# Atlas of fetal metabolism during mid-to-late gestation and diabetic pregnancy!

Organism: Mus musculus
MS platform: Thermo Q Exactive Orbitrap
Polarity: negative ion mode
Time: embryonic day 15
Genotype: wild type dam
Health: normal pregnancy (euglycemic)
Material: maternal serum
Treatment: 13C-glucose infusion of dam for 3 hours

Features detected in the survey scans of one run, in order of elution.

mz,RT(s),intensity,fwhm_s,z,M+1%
216.9269,722,1.1e5,86,-,-
182.8959,722,1.1e5,27,-,-
182.9889,722,1.1e5,27,-,-
182.9376,722,1.1e5,27,-,-
308.0561,722,1.0e5,89,-,-
145.0866,722,9.9e4,20,-,-
194.9448,722,8.4e4,86,-,-
385.0144,722,7.5e4,27,-,-
154.0604,722,7.1e4,27,-,-
199.0683,722,6.9e4,23,-,-
170.9953,722,6.5e4,60,-,-
343.0327,722,5.8e4,27,-,-
118.0493,722,5.6e4,27,-,-
183.0261,722,5.6e4,34,-,-
184.8920,722,3.6e4,27,-,-
195.0496,722,3.4e4,23,-,-
181.0575,722,2.9e4,27,-,-
238.1072,722,2.8e4,333,-,-
252.9231,722,2.8e4,61,-,-
251.9616,722,2.6e4,17,-,-
191.0091,722,2.6e4,61,-,-
198.9160,722,2.4e4,83,-,-
553.1005,722,2.4e4,20,-,-
182.9488,722,2.1e4,151,-,-
428.9946,722,2.1e4,26,-,-
351.0183,722,2.1e4,30,-,-
192.9099,722,2.0e4,33,-,-
546.2514,722,2.0e4,20,-,-
475.1333,722,2.0e4,23,-,-
595.0930,722,1.9e4,23,-,-
141.0655,722,1.7e4,23,-,-
291.2026,726,5.0e5,20,1,12
237.1231,726,4.6e5,227,1,12
229.0792,726,4.5e5,27,1,9
169.0966,726,3.7e5,30,1,9
353.1766,726,3.7e5,20,1,14
146.0937,726,3.1e5,16,-,-
481.2707,726,2.8e5,16,1,22
243.0739,726,2.8e5,20,1,7
241.0848,726,1.9e5,23,-,-
329.1581,726,1.9e5,20,1,14
397.1660,726,1.5e5,20,1,15
345.0581,726,1.5e5,23,1,13
356.1844,726,1.3e5,20,1,12
419.1481,726,1.3e5,27,1,13
423.0353,726,1.1e5,20,-,-
334.1403,726,1.1e5,27,-,-
117.9270,726,1.0e5,30,-,-
281.0297,726,9.4e4,27,-,-
479.2755,726,8.2e4,20,1,17
351.1813,726,8.1e4,23,1,17
591.1218,726,7.7e4,16,1,33
245.0532,726,7.5e4,27,-,-
521.2626,726,7.4e4,20,-,-
115.9190,726,7.4e4,20,-,-
601.2294,726,7.2e4,20,-,-
223.0866,726,6.7e4,37,-,-
278.9194,726,6.6e4,37,-,-
449.1166,726,6.0e4,20,-,-
497.2446,726,5.9e4,16,-,-
285.0919,726,5.9e4,16,-,-
413.1390,726,5.8e4,20,-,-
245.0222,726,5.7e4,23,-,-
447.0059,726,5.7e4,27,-,-
306.0752,726,5.7e4,43,-,-
270.0066,726,5.3e4,23,-,-
165.0627,726,5.0e4,23,-,-
476.1430,726,4.8e4,27,-,-
114.9324,726,4.5e4,27,-,-
321.0582,726,4.2e4,27,-,-
293.1747,726,4.1e4,139,-,-
120.0108,726,4.0e4,57,-,-
369.1505,726,4.0e4,20,-,-
425.0237,726,3.9e4,23,-,-
143.0810,726,3.6e4,23,-,-
344.0618,726,3.5e4,23,-,-
356.8963,726,3.5e4,54,-,-
524.9828,726,3.5e4,27,-,-
457.0180,726,3.4e4,30,-,-
191.0477,726,3.4e4,27,-,-
649.3567,726,3.3e4,13,-,-
524.2710,726,3.2e4,16,-,-
161.0439,726,3.2e4,369,-,-
182.9814,726,3.0e4,23,-,-
285.0148,726,3.0e4,20,-,-
615.0924,726,2.8e4,23,-,-
513.1443,726,2.7e4,13,-,-
504.9836,726,2.7e4,23,-,-
574.0679,726,2.6e4,27,-,-
203.0554,726,2.6e4,20,-,-
191.0269,726,2.5e4,33,-,-
293.0778,726,2.4e4,23,-,-
759.2087,726,2.4e4,13,-,-
617.2023,726,2.4e4,20,-,-
188.0915,726,2.3e4,30,-,-
537.2368,726,2.3e4,13,-,-
429.1580,726,2.3e4,16,-,-
118.9253,726,2.1e4,37,-,-
190.9462,726,2.1e4,27,-,-
100.9320,726,1.9e4,20,-,-
607.3696,726,1.9e4,13,-,-
405.0245,726,1.9e4,16,-,-
341.0433,726,1.8e4,36,-,-
118.9025,726,1.8e4,266,-,-
145.1145,729,3.6e5,16,-,-
145.0769,729,3.3e5,20,1,7
145.0904,729,3.0e5,16,-,-
145.0842,729,1.3e5,16,-,-
145.1072,729,1.2e5,16,-,-
427.0065,729,5.8e4,30,-,-
195.9043,729,5.1e4,43,-,-
327.0479,729,4.4e4,23,-,-
201.0632,729,4.1e4,27,-,-
182.9783,729,3.4e4,36,-,-
435.1215,729,3.2e4,27,-,-
445.0171,729,3.1e4,30,-,-
545.2466,729,3.1e4,20,-,-
184.9848,729,3.0e4,105,-,-
587.2345,729,2.9e4,20,-,-
172.1078,729,2.7e4,13,-,-
367.0400,729,2.5e4,26,-,-
338.8851,729,2.2e4,58,-,-
535.1262,729,2.2e4,23,-,-
307.0734,729,2.1e4,16,-,-
377.1603,729,2.1e4,23,-,-
381.2013,729,2.0e4,196,-,-
156.0651,729,1.9e4,105,-,-
170.0807,729,1.8e4,171,-,-
184.0596,729,1.7e4,270,-,-
194.9043,733,3.3e5,47,-,-
269.0720,733,1.0e5,30,-,-
145.0517,733,6.6e4,23,-,-
138.9859,733,5.3e4,119,-,-
325.1603,733,2.3e4,20,-,-
185.0801,733,2.2e4,221,-,-
291.0539,736,9.6e4,37,-,-
267.0354,736,4.7e4,37,-,-
182.9453,736,3.3e4,37,-,-
349.0295,736,3.2e4,33,-,-
145.1216,736,2.5e4,47,-,-
389.0219,736,2.4e4,33,-,-
466.9986,736,2.4e4,13,-,-
301.0640,736,2.1e4,33,-,-
459.1403,736,1.7e4,30,-,-
320.0611,739,8.6e4,33,-,-
184.9663,742,7.8e4,36,-,-
158.9424,742,4.0e4,16,-,-
320.8940,742,3.2e4,16,-,-
302.9267,742,2.0e4,102,-,-
272.9912,742,2.0e4,20,-,-
182.9979,742,2.0e4,20,-,-
363.1723,746,4.4e4,17,-,-
319.2084,746,1.7e4,17,-,-
341.1902,749,1.5e5,20,1,17
173.0935,749,4.6e4,27,-,-
182.9299,749,4.2e4,50,-,-
241.0011,749,2.0e4,20,-,-
293.0620,752,1.6e5,34,1,10
183.0283,752,1.1e5,110,-,-
94.9914,752,1.1e5,64,-,-
295.0414,752,3.1e4,34,-,-
173.0717,752,2.5e4,17,-,-
543.3070,756,2.2e5,17,1,24
391.1783,756,2.0e5,23,1,17
173.0778,756,1.3e5,17,-,-
445.1910,756,1.3e5,23,1,19
384.1905,756,1.3e5,27,1,16
173.1264,756,1.2e5,17,-,-
182.9350,756,1.2e5,17,-,-
565.2889,756,1.1e5,17,1,27
173.1634,756,1.1e5,23,-,-
173.0437,756,9.9e4,27,-,-
173.0951,756,8.9e4,20,-,-
182.9542,756,8.8e4,177,-,-
211.0588,756,8.7e4,27,-,-
385.1704,756,8.3e4,20,-,-
717.4187,756,7.8e4,17,1,40
467.1728,756,7.8e4,23,1,15
619.3020,756,7.7e4,17,1,28
583.3254,756,6.0e4,17,-,-
558.3012,756,4.3e4,17,1,33
475.1598,756,4.1e4,27,-,-
641.2846,756,4.0e4,17,-,-
407.1518,756,3.8e4,20,-,-
176.1132,756,3.0e4,20,-,-
667.4305,756,2.7e4,13,-,-
171.0649,756,2.5e4,343,-,-
372.0679,756,2.5e4,27,-,-
347.0679,756,2.5e4,23,-,-
529.1646,756,2.4e4,20,-,-
173.1325,756,2.2e4,23,-,-
629.1234,756,2.2e4,20,-,-
569.1570,756,2.0e4,20,-,-
435.1675,756,1.9e4,20,-,-
433.0306,756,1.7e4,23,-,-
271.0802,759,2.1e5,30,1,8
174.1004,759,1.9e5,20,1,11
695.4365,759,1.8e5,17,1,41
178.0583,759,1.4e5,27,1,10
257.0856,759,1.3e5,27,1,12
